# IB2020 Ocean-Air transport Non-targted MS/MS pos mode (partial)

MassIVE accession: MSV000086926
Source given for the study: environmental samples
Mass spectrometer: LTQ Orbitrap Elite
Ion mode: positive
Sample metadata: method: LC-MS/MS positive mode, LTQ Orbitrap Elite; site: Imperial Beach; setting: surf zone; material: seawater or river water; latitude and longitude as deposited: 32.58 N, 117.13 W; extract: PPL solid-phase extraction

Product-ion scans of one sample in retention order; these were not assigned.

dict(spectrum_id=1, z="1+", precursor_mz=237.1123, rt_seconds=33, msms=[(237.1085,100),(208.0163,3),(205.7945,3),(181.0861,3),(152.0206,3),(120.9143,3),(102.0977,3),(90.9759,11),(74.0448,3),(70.9857,3)])

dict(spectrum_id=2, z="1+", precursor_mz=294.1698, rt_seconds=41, msms=[(294.1702,100),(276.1617,1),(276.1200,2),(276.0835,1),(248.0929,1),(234.1137,1)])

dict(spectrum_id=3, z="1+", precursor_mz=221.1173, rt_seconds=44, msms=[(221.1147,100),(203.1053,12),(193.1214,5),(193.0850,3),(179.1060,33),(175.1111,5),(165.0540,41),(161.0957,6),(161.0594,3),(137.0592,3)])

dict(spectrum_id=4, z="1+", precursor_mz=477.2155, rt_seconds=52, msms=[(477.2090,91),(459.2047,75),(313.1285,30),(287.1118,100),(269.1017,28),(261.0963,39),(243.0853,33),(217.0703,53),(199.0596,37),(165.0905,61)])

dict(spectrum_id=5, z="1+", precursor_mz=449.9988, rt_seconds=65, msms=[(449.9971,23),(432.1376,8),(432.0905,4),(265.0397,100),(264.0324,8),(221.0500,58),(220.0419,6),(193.0550,4),(188.0702,5),(59.0600,21)])

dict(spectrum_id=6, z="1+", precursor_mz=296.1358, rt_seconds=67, msms=[(296.1368,100),(278.1410,4),(278.0986,9),(278.0612,5),(260.0544,2),(251.1019,3),(250.1067,4),(250.0690,3),(234.1110,2),(232.0954,2)])

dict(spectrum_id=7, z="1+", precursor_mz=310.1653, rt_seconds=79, msms=[(294.0958,19),(293.1588,41),(293.1135,100),(293.0782,15),(275.1039,12),(267.1343,10),(266.1000,11),(265.1186,18),(251.1037,12),(86.0960,24)])

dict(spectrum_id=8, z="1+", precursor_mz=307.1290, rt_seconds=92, msms=[(307.1299,100),(289.1189,17),(289.0827,4),(279.1337,2),(271.1075,2),(263.1365,2),(261.1235,3),(261.0901,2),(247.1082,2),(185.1352,2)])

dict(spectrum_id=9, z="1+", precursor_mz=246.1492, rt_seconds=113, msms=[(246.1475,100),(228.1023,1),(228.0675,1),(218.1159,1),(218.0779,1),(200.0717,1),(156.0760,1),(138.0657,1),(124.0212,1),(102.0547,1)])

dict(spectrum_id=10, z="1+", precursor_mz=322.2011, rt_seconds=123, msms=[(322.2020,100),(305.1150,1),(304.1596,1),(304.1225,2),(304.0833,1),(286.1095,1),(277.1189,1),(276.1237,1),(276.0830,1),(221.0909,1)])

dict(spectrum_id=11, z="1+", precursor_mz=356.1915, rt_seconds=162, msms=[(338.1237,51),(320.1079,31),(310.1244,46),(300.3157,40),(294.1640,37),(265.1287,41),(103.0386,100)])

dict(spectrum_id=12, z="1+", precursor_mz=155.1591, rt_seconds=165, msms=[(155.1585,100),(121.0975,77),(92.0600,28),(91.0537,17)])
